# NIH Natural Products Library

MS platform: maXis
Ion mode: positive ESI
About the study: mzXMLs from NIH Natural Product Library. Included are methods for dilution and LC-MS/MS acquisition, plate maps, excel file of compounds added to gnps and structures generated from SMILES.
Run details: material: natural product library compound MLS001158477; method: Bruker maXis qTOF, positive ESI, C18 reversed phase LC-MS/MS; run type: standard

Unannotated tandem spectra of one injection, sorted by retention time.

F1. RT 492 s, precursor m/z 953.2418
dominant, over 70%: 163.1126, 563.2296, 619.2825
major, 30 to 70%: 107.0507, 415.1758, 564.2256, 675.3489, 731.4017
minor, 10 to 30%: 205.1227, 471.2374, 486.3541, 620.2826, 676.3555, 732.4013

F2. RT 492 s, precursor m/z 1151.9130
dominant, over 70%: 221.0868, 299.0650, 361.0277, 372.1051, 429.0823
major, 30 to 70%: 120.8886, 147.0593, 212.9829, 225.0474, 232.1173, 300.0549, 302.0751, 306.1672, 356.0645

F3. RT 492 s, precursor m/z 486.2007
dominant, over 70%: 374.2288
major, 30 to 70%: 262.1076
minor, 10 to 30%: 200.1240, 200.8568, 256.7252, 259.0744, 358.2366, 370.8867, 374.1403, 376.2396, 377.1878, 483.3527, 483.3877, 484.3946

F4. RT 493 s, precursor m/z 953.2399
dominant, over 70%: 163.1101, 563.2253
major, 30 to 70%: 107.0495, 564.2285, 619.2902, 620.2827, 675.3470, 732.4296
minor, 10 to 30%: 164.1126, 415.1747, 416.1815, 676.3574, 731.4150, 731.4250

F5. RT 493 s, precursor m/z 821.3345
dominant, over 70%: 130.1655, 238.1231, 373.2593, 686.3862, 798.8859
major, 30 to 70%: 227.1920, 243.9351, 461.2987, 560.8317, 649.9045, 725.5679, 726.9034, 735.5305, 816.8066

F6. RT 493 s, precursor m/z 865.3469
dominant, over 70%: 201.0909, 393.2930, 862.6474, 863.5814
major, 30 to 70%: 107.9602, 149.0450, 249.8549, 252.8716, 267.9882, 283.0177, 324.2535, 431.1501, 750.1929, 861.5846

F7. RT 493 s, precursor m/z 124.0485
dominant, over 70%: 106.0654, 107.0769
major, 30 to 70%: 108.0574, 121.0933, 122.1061

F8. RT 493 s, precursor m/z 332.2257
dominant, over 70%: 240.2649
major, 30 to 70%: 111.8556, 129.9816, 168.0061, 200.0987, 219.8663, 233.1099, 288.2014, 302.1719
minor, 10 to 30%: 242.7925

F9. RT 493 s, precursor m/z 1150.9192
dominant, over 70%: 356.0669
major, 30 to 70%: 283.0459, 285.0111, 301.0520, 341.0186, 342.0118, 355.0701, 357.0605, 429.0804
minor, 10 to 30%: 343.0216, 361.0296, 401.9805, 430.0973, 445.1238

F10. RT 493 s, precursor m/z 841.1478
dominant, over 70%: 107.0510
major, 30 to 70%: 163.1113, 563.2307, 619.2974, 839.5888
minor, 10 to 30%: 103.9369, 147.0834, 149.0620, 164.1165, 205.1197, 219.1717, 564.2159, 675.3320, 676.3647

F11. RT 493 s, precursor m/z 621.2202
dominant, over 70%: 219.1821, 619.4210
major, 30 to 70%: 116.0558, 125.8802, 220.1763, 266.2025, 295.1690, 297.2756, 306.0766, 359.3752, 494.3006, 529.1978, 563.3467, 579.3116

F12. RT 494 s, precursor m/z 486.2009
dominant, over 70%: 374.2251
major, 30 to 70%: 145.0461, 199.0725, 270.1037, 349.0670, 483.2390
minor, 10 to 30%: 116.0537, 196.0624, 217.1010, 305.1720, 308.9525, 377.1840, 483.3699, 484.4598

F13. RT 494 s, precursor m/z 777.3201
dominant, over 70%: 147.0834, 158.9729, 283.0797, 335.2182, 664.4250
major, 30 to 70%: 193.0946, 221.0839, 225.9757, 293.1074, 371.1603, 454.3107, 462.3339, 532.4398, 775.7834

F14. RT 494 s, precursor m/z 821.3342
dominant, over 70%: 178.1140, 200.9555, 221.1371, 279.1571, 318.2393, 329.2435, 526.8792, 563.3752, 576.5319, 577.3398, 585.2959, 641.4590, 748.6294, 785.3698

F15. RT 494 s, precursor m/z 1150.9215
dominant, over 70%: 299.0594, 356.0626
major, 30 to 70%: 148.0747, 223.0620, 225.0384, 243.0439, 355.0765, 357.0672, 360.0509, 361.0243, 371.1552, 372.0990, 373.1060, 429.0921

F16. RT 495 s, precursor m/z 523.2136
dominant, over 70%: 319.2022, 521.3404
major, 30 to 70%: 122.0951, 299.3471, 339.1831, 346.8580, 367.2430, 386.1776, 441.8072, 443.2810, 481.2827, 509.2578, 520.3802, 521.2859

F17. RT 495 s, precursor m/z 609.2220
dominant, over 70%: 283.2640, 355.0710
major, 30 to 70%: 187.0853, 189.1299, 255.2286, 268.9796, 282.2616, 307.3105, 325.2040, 406.2496, 425.4743, 588.5892, 606.3984, 606.9728

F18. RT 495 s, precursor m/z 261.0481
dominant, over 70%: 172.1331, 245.1098, 248.1245
major, 30 to 70%: 244.1126
minor, 10 to 30%: 139.8172

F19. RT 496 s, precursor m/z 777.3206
dominant, over 70%: 214.0825, 296.2851, 775.5292
major, 30 to 70%: 181.0855, 195.1548, 223.0623, 267.0920, 377.1998, 437.2345, 493.2795, 621.6932, 718.5147, 729.4607, 742.9069

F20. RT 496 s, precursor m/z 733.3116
dominant, over 70%: 163.1138
major, 30 to 70%: 107.0523, 307.1538, 569.3116, 731.0957
minor, 10 to 30%: 156.9768, 164.1195, 205.1206, 243.9379, 288.1573, 417.2101, 498.7405, 595.9277, 699.9637

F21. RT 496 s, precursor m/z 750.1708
dominant, over 70%: 709.3788
major, 30 to 70%: 710.3766
minor, 10 to 30%: 693.3464, 694.3448, 711.3785, 712.3736
trace, up to 10%: 169.0371, 637.2977, 653.3397, 654.3179, 655.3068, 679.4436, 695.3460, 748.4885

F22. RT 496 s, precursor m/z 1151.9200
dominant, over 70%: 357.0702
major, 30 to 70%: 148.0748, 209.0328, 223.0653, 281.0512, 286.0193, 342.0195, 355.0749, 358.0751, 371.0925, 372.0947, 430.0925, 467.1182, 1121.6888

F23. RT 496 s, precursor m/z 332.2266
dominant, over 70%: 240.2675
major, 30 to 70%: 177.0348, 332.2235
minor, 10 to 30%: 134.0910, 179.0984, 240.1609, 250.8062, 260.1682, 261.1483, 274.1191, 290.1676, 299.1491, 316.1518, 330.2376

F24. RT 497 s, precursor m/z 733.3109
dominant, over 70%: 147.0800, 163.1120, 663.4638
major, 30 to 70%: 133.0632, 155.0676, 277.2288, 365.1564, 391.8464, 529.4276, 577.4745, 640.8401, 647.4370, 647.8726, 733.3149

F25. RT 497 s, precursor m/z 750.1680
dominant, over 70%: 709.3787
major, 30 to 70%: 710.3823, 711.3795
minor, 10 to 30%: 413.2637, 693.3451, 712.3843
trace, up to 10%: 251.0921, 387.2239, 473.1384, 653.3273, 694.3545, 695.3430, 696.3519, 713.3761

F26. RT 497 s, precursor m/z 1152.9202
dominant, over 70%: 1151.2761
major, 30 to 70%: 226.8415, 226.9463, 355.0670, 373.1011, 445.0979, 567.2848
minor, 10 to 30%: 226.0416, 299.0495, 353.1773, 459.9667, 864.5322, 1085.3077, 1132.8420

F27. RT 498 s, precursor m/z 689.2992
dominant, over 70%: 217.0895, 225.0495, 571.5589, 607.8661, 637.2927, 686.4366, 686.9504, 687.1277
major, 30 to 70%: 240.1948, 284.0872, 330.2449, 629.4554, 686.5801, 687.4617

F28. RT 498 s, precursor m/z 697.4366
dominant, over 70%: 360.3229
minor, 10 to 30%: 191.0701, 311.2923, 361.3244, 653.3223, 655.3325
trace, up to 10%: 230.9123, 345.7880, 575.3622, 656.3299, 677.5929, 695.4218, 695.5110, 697.4370

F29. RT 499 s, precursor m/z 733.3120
dominant, over 70%: 205.1257
major, 30 to 70%: 134.9963, 164.1173, 214.1815, 225.2346, 226.9521, 291.9741, 318.2893, 331.1932, 358.8325, 593.4040, 665.5395, 667.1373, 729.6167

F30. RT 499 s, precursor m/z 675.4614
dominant, over 70%: 303.3099, 338.3424
major, 30 to 70%: 115.0975, 219.2091, 226.2167, 269.2684, 279.0835, 282.2864, 321.3156, 339.3452, 371.1559, 673.4619, 675.4604
minor, 10 to 30%: 163.1422

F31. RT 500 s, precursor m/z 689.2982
dominant, over 70%: 226.9526, 686.4360
major, 30 to 70%: 223.0963, 279.1676, 325.1723, 330.2596, 353.1737, 385.1855, 628.6407, 641.6518, 653.3243, 686.4815, 686.6328, 687.6136

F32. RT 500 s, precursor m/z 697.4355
dominant, over 70%: 360.3221
minor, 10 to 30%: 123.0760, 135.0935, 198.1192, 269.0846, 311.2921, 349.2127, 355.0801, 361.3282, 419.2253, 610.8046, 653.3208, 655.3155, 656.3293

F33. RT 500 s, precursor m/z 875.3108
dominant, over 70%: 305.0968, 872.4094
major, 30 to 70%: 193.0977, 231.0990, 255.9291, 259.0948, 306.1062, 323.1151, 471.1052, 538.3936, 703.4423, 704.4473, 815.5692, 872.6154

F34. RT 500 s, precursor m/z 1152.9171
dominant, over 70%: 1151.2749
minor, 10 to 30%: 226.9634, 343.0134, 344.7010, 355.0712, 356.0615, 359.0328, 415.9797, 432.0885, 447.1100, 524.1700, 580.8228, 606.8023, 781.9113

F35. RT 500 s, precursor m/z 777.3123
dominant, over 70%: 775.5369
major, 30 to 70%: 158.9642, 221.0805, 247.0627, 249.0806, 371.1660, 664.4175
minor, 10 to 30%: 192.9376, 308.1735, 359.3156, 413.2766, 475.2622, 603.3557, 774.3995

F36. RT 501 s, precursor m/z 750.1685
dominant, over 70%: 709.3797
major, 30 to 70%: 710.3842, 711.3786
minor, 10 to 30%: 693.3484, 694.3494, 695.3483, 712.3828
trace, up to 10%: 335.0713, 631.4171, 655.3198, 656.3228, 696.3512, 697.3471, 713.3836

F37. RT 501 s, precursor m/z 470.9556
dominant, over 70%: 172.1149
major, 30 to 70%: 116.0533, 128.1430
minor, 10 to 30%: 115.0781, 117.0550, 123.0912, 129.9884, 173.1131, 209.0770, 281.0125, 286.0366, 365.2434, 469.3573
trace, up to 10%: 268.0241

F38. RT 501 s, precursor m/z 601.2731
dominant, over 70%: 164.9886, 598.3991
major, 30 to 70%: 162.9803, 211.9908, 228.9986, 269.0678, 426.4315, 476.8856, 506.2800, 517.3564, 537.7252, 572.0486, 580.3758, 598.8979

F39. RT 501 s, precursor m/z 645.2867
dominant, over 70%: 121.0122
major, 30 to 70%: 123.0080, 132.0250, 138.0105, 153.0023, 155.0129, 162.0466, 389.3050, 391.2977, 408.3032, 418.0884, 473.1897, 637.9154, 642.4349

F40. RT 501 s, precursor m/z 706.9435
dominant, over 70%: 703.5034, 704.5153
major, 30 to 70%: 107.9665, 225.0383, 282.0468, 300.3343, 337.9312, 495.0268, 576.5702, 592.4019, 598.3834, 661.2687, 703.5475, 704.5677

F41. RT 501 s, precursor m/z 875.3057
dominant, over 70%: 259.0985, 873.6058
major, 30 to 70%: 164.0772, 172.1251, 277.1028, 305.1000, 323.1156, 360.1341, 365.2358, 531.2972, 703.4390, 815.5700, 872.4016, 872.6281

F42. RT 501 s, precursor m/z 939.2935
dominant, over 70%: 219.1713, 527.2951, 661.4016
major, 30 to 70%: 220.1763, 248.0431, 284.8624, 301.1800, 313.2986, 369.2788, 404.9470, 449.3020, 639.4041, 662.3981, 881.6559

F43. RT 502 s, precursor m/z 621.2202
dominant, over 70%: 310.3325, 618.4672, 619.4344
major, 30 to 70%: 184.8950, 184.9798, 202.8617, 210.0219, 240.9602, 243.9476, 411.2473, 421.2278, 471.2133, 483.4010, 569.3385

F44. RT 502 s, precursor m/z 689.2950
dominant, over 70%: 209.0194, 320.8579
major, 30 to 70%: 129.9828, 150.9806, 265.9513, 281.1660, 332.8067, 467.2856, 577.3782, 637.3173, 653.3138, 675.5733, 687.0228, 687.4243

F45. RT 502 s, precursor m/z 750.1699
dominant, over 70%: 709.3790
major, 30 to 70%: 710.3837, 711.3802
minor, 10 to 30%: 693.3492, 694.3464, 712.3814
trace, up to 10%: 243.9539, 387.2062, 487.1776, 521.2258, 631.4324, 653.3146, 695.3452, 713.3884

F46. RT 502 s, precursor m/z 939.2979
dominant, over 70%: 219.1707
major, 30 to 70%: 220.1780, 661.3967, 662.4182
minor, 10 to 30%: 149.0597, 163.1074, 248.1686, 285.1548, 301.1800, 477.2621, 583.3862, 590.3677, 862.6013, 937.5818

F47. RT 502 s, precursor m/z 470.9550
dominant, over 70%: 116.0536, 172.1156
minor, 10 to 30%: 117.0529, 118.0585, 124.1024, 171.9346, 173.1293, 203.0290, 206.0827, 234.0347, 268.0229, 302.9476, 468.3663, 469.3820

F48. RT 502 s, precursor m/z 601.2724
dominant, over 70%: 180.9864, 405.3116, 570.8737, 598.3964, 598.8908, 599.4000, 599.4679
major, 30 to 70%: 142.0772, 147.1197, 158.9713, 179.9944, 243.9401, 270.2020, 517.3747

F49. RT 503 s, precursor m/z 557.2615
dominant, over 70%: 184.8896, 554.8753, 555.3654
major, 30 to 70%: 129.9888, 236.1526, 279.2737, 331.2836, 351.1638, 439.9186, 465.9573, 485.3285, 535.3281, 553.8687, 554.3843

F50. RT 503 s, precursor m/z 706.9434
dominant, over 70%: 162.0568, 245.1803, 327.1416, 362.0158, 386.3224, 592.3981, 604.5043, 661.4407, 676.1945, 702.7307, 704.4981
major, 30 to 70%: 172.0886, 426.3248, 437.2343

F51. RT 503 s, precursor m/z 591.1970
dominant, over 70%: 167.0644, 175.0779, 213.1167, 256.2664, 282.2776, 385.1810, 487.3211, 566.3603, 588.5895, 589.3881, 589.4274
major, 30 to 70%: 195.0635, 506.1100, 589.4749

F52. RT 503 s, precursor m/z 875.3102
dominant, over 70%: 323.1086, 815.5649, 872.6166, 873.6170
major, 30 to 70%: 203.1113, 217.1011, 231.1004, 305.1076, 324.1051, 352.1865, 471.1034, 591.3060, 813.5733, 816.5710

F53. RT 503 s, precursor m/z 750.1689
dominant, over 70%: 709.3798
major, 30 to 70%: 710.3845, 711.3787
minor, 10 to 30%: 693.3505, 694.3517, 695.3484, 712.3816
trace, up to 10%: 387.2083, 487.1794, 521.2163, 631.4276, 653.3134, 696.3493, 713.3899

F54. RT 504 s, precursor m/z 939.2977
dominant, over 70%: 219.1748, 226.9533, 661.4163
major, 30 to 70%: 107.0236, 232.8884, 243.9430, 258.1628, 367.1561, 388.1756, 430.9198, 458.6789, 660.5230, 805.3476, 935.5979

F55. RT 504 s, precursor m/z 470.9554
dominant, over 70%: 116.0531, 172.1163, 469.3869
minor, 10 to 30%: 128.1369, 165.1145, 166.9273, 173.1147, 174.1108, 196.1910, 209.1090, 217.1047, 317.1686, 338.0348, 428.2797

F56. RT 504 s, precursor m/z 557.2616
dominant, over 70%: 554.3643
major, 30 to 70%: 107.9667, 270.2776, 317.8070, 331.1573, 343.1177, 371.1866, 393.8704, 436.4197, 542.6434, 553.8368, 554.8630, 555.2944, 555.3819

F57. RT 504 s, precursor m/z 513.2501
dominant, over 70%: 172.1176
major, 30 to 70%: 107.9646, 158.9682, 184.0735, 218.9234, 267.7999, 335.7111, 389.1723, 397.2628, 413.2696, 429.3059, 446.5018, 483.3713, 510.3149

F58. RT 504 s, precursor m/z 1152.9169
dominant, over 70%: 1151.2863
minor, 10 to 30%: 159.0585, 168.2000, 270.9849, 289.8900, 341.0122, 357.0647, 365.0084, 372.1037, 449.1172, 523.7738, 698.1649, 762.6030, 955.7030

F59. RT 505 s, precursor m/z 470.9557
dominant, over 70%: 469.3829
major, 30 to 70%: 116.0521, 172.1156
minor, 10 to 30%: 174.1119
trace, up to 10%: 128.1458, 134.9987, 139.0172, 210.0684, 271.0864, 288.0373, 291.1112, 294.6979, 403.4312, 468.2808

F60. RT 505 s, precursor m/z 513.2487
dominant, over 70%: 129.9887, 144.8594, 156.9897, 218.8615, 223.1161, 226.9556, 247.7897, 260.7884, 288.0292, 307.2552, 358.7160, 363.7773, 470.2683, 510.3375

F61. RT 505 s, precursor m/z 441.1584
dominant, over 70%: 95.0825, 107.9563, 181.7934, 283.9566, 315.1514, 316.1486, 317.3210, 371.1534, 399.2566, 416.2233, 438.2802, 439.5060
major, 30 to 70%: 170.9654, 272.1294

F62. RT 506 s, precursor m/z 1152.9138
dominant, over 70%: 1151.2823
major, 30 to 70%: 226.9553
minor, 10 to 30%: 158.9656, 268.8449, 285.0080, 320.8691, 356.0897, 444.3300, 490.6666, 505.8555, 651.8862, 709.8087, 756.9420, 1009.2924

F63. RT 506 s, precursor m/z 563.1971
dominant, over 70%: 561.4017
major, 30 to 70%: 99.0769, 158.9621, 560.4298
minor, 10 to 30%: 128.9583, 224.8765, 226.9554, 227.0905, 274.1787, 281.0429, 281.2997, 312.3101, 547.3173, 561.2760

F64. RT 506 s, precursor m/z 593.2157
dominant, over 70%: 213.0769
major, 30 to 70%: 158.9656, 167.0738, 195.0615, 221.1908, 305.1726, 311.3001, 424.2649, 479.2563, 480.2538, 557.8627, 589.4404, 589.7352, 591.3742

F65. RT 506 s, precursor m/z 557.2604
dominant, over 70%: 554.8862
major, 30 to 70%: 133.0770, 156.0780, 174.9359, 184.8898, 185.1416, 216.9226, 218.9204, 283.2628, 352.7961, 354.1394, 451.3723, 553.3403, 554.3732

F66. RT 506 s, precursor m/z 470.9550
dominant, over 70%: 469.3847
major, 30 to 70%: 172.1132
minor, 10 to 30%: 116.0522, 172.1479, 443.2857
trace, up to 10%: 129.9898, 173.1184, 195.9769, 199.1710, 208.0797, 236.0365, 261.8177, 270.2512, 438.7925

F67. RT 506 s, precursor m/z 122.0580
dominant, over 70%: 107.0717
major, 30 to 70%: 106.0685, 108.0781

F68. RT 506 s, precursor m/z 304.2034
dominant, over 70%: 212.2379, 212.2643, 213.2417
major, 30 to 70%: 122.0975, 168.1792, 244.1095, 259.8858, 275.1384, 289.1684

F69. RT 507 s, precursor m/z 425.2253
dominant, over 70%: 357.3825, 360.2666, 423.2281
major, 30 to 70%: 129.9954, 148.1088, 165.1243, 222.9108, 228.2706, 288.6982, 301.1456, 311.2871, 329.2727, 355.9167, 357.1467

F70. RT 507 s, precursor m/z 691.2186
dominant, over 70%: 205.0859, 251.0901, 689.5060
major, 30 to 70%: 175.9560, 212.2375, 233.0837, 270.1236, 368.2205, 576.3796, 577.3646, 589.2853, 637.2890, 653.3077, 688.4722

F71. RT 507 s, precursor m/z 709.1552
dominant, over 70%: 226.9500, 693.3450, 707.4892
major, 30 to 70%: 158.9666, 175.9587, 371.1530, 385.1656, 425.2696, 429.2024, 487.1896, 505.3942, 599.3190, 688.1142, 707.4380

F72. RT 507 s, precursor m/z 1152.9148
dominant, over 70%: 1151.2827
minor, 10 to 30%: 100.9037, 216.9312, 225.0607, 266.9949, 287.0086, 299.9277, 343.0215, 358.0526, 362.9286, 454.1373, 631.8630, 673.4391, 734.4362

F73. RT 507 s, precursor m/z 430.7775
dominant, over 70%: 311.2897
major, 30 to 70%: 139.9738, 156.9868, 158.9705, 312.3010, 313.2884
minor, 10 to 30%: 97.1292, 225.9401, 226.9494, 361.1852, 428.2834

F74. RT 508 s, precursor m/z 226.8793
dominant, over 70%: 183.0921, 195.0949, 210.1187
major, 30 to 70%: 143.0705, 155.0575, 156.0726, 166.0640, 170.0866, 171.0848, 185.1074, 197.1095, 198.1104, 211.1280, 212.1210

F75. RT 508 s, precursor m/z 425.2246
dominant, over 70%: 133.0653, 184.8976, 377.3270, 385.1847, 389.1910, 423.2439
major, 30 to 70%: 147.1896, 187.0227, 262.1396, 273.8488, 386.2870, 418.8619, 420.4642
minor, 10 to 30%: 273.3286

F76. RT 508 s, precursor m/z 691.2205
dominant, over 70%: 251.0885, 689.5042
major, 30 to 70%: 205.0826, 688.4694
minor, 10 to 30%: 187.0756, 233.0803, 309.2674, 325.1606, 347.1448, 578.3688, 579.3164, 632.4297, 654.2824, 654.3264

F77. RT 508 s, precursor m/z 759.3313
dominant, over 70%: 756.5223, 757.0258
major, 30 to 70%: 107.9644, 207.0269, 265.9493, 320.8828, 337.1158, 423.1924, 535.3293, 536.3031, 647.4492, 648.4565, 689.5044, 757.5071

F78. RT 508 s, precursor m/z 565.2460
dominant, over 70%: 563.3746
minor, 10 to 30%: 158.9683, 177.1353, 222.1505, 226.9479, 311.1431, 311.2973, 429.2637, 448.4164, 452.2768, 507.2432, 533.3495, 562.3931, 562.7896

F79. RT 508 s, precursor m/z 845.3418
dominant, over 70%: 279.0866, 561.3401, 673.4661
major, 30 to 70%: 143.0896, 158.9635, 207.1004, 226.9480, 270.1429, 306.1707, 346.1615, 409.2340, 785.5963, 817.9619, 842.6630

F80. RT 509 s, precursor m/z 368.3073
dominant, over 70%: 157.1013, 198.1301, 215.0005, 251.1938, 252.0210, 266.0629, 324.3217, 337.1742, 348.2977, 366.2749
major, 30 to 70%: 133.0102, 185.0465, 207.0186, 301.1522

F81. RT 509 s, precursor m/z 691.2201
dominant, over 70%: 205.0844, 233.0802, 251.0901, 269.0990, 631.4204, 689.4987
major, 30 to 70%: 159.0795, 161.0928, 187.0743, 215.0744, 223.0987, 252.0929, 577.3718, 578.3828

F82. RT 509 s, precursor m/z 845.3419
dominant, over 70%: 279.0793
major, 30 to 70%: 131.8535, 207.0959, 233.0735, 236.1009, 242.9229, 328.1574, 472.4237, 497.2256, 561.3574, 580.9800, 730.5087, 733.4935, 843.6311

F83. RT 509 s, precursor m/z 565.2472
dominant, over 70%: 563.3734
minor, 10 to 30%: 158.9645, 217.0981, 221.1105, 226.9530, 278.1505, 281.2861, 282.2984, 298.3439, 397.2382, 562.8503
trace, up to 10%: 227.9066, 488.3320, 563.5595

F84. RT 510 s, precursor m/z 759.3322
dominant, over 70%: 757.0231, 757.5356
major, 30 to 70%: 647.4352, 647.4435, 649.4381, 691.4275, 712.1265, 757.4667
minor, 10 to 30%: 249.1508, 265.9591, 325.1610, 648.4606, 755.4902, 756.5177

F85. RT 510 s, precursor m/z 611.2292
dominant, over 70%: 283.2727, 609.3373
major, 30 to 70%: 134.0036, 134.9985, 137.1716, 141.0589, 158.9624, 175.9532, 255.2275, 342.9143, 355.0706, 401.0036, 570.3790, 576.3790

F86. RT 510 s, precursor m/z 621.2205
dominant, over 70%: 619.4329
major, 30 to 70%: 117.0765, 129.9879, 157.1912, 162.0922, 206.1604, 226.9402, 252.9729, 287.1545, 575.9443, 584.8832, 618.3179, 618.3524, 618.4214

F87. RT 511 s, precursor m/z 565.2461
dominant, over 70%: 563.3726
minor, 10 to 30%: 158.9679, 197.9767, 226.9504, 362.8701, 423.2769, 476.1341, 496.8398, 554.3794, 562.3937, 563.2348
trace, up to 10%: 169.1018, 181.1015, 282.2785

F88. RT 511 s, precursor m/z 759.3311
dominant, over 70%: 535.3195, 647.4455, 756.5200
major, 30 to 70%: 158.9679, 170.0893, 311.1044, 423.2073, 465.2401, 527.7707, 622.6313, 648.4567, 714.3773, 757.0201, 757.5143

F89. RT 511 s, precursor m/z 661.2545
dominant, over 70%: 225.0739, 602.4554, 659.5166
major, 30 to 70%: 135.0795, 143.0825, 187.1889, 252.8701, 275.1745, 432.2381, 489.4191, 549.3285, 601.4332, 657.4055, 659.5936

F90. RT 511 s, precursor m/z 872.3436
dominant, over 70%: 259.0939, 305.1012, 323.1172
major, 30 to 70%: 158.9646, 231.1048, 241.0859, 261.1064, 277.1099, 288.1635, 347.1659, 391.2003, 703.4360, 815.5677, 816.5922

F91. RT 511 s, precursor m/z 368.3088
dominant, over 70%: 157.0765, 172.0312, 196.9693, 258.7992, 338.1253, 340.1904
major, 30 to 70%: 234.0683, 270.0973, 282.2651, 324.3246
minor, 10 to 30%: 161.9453
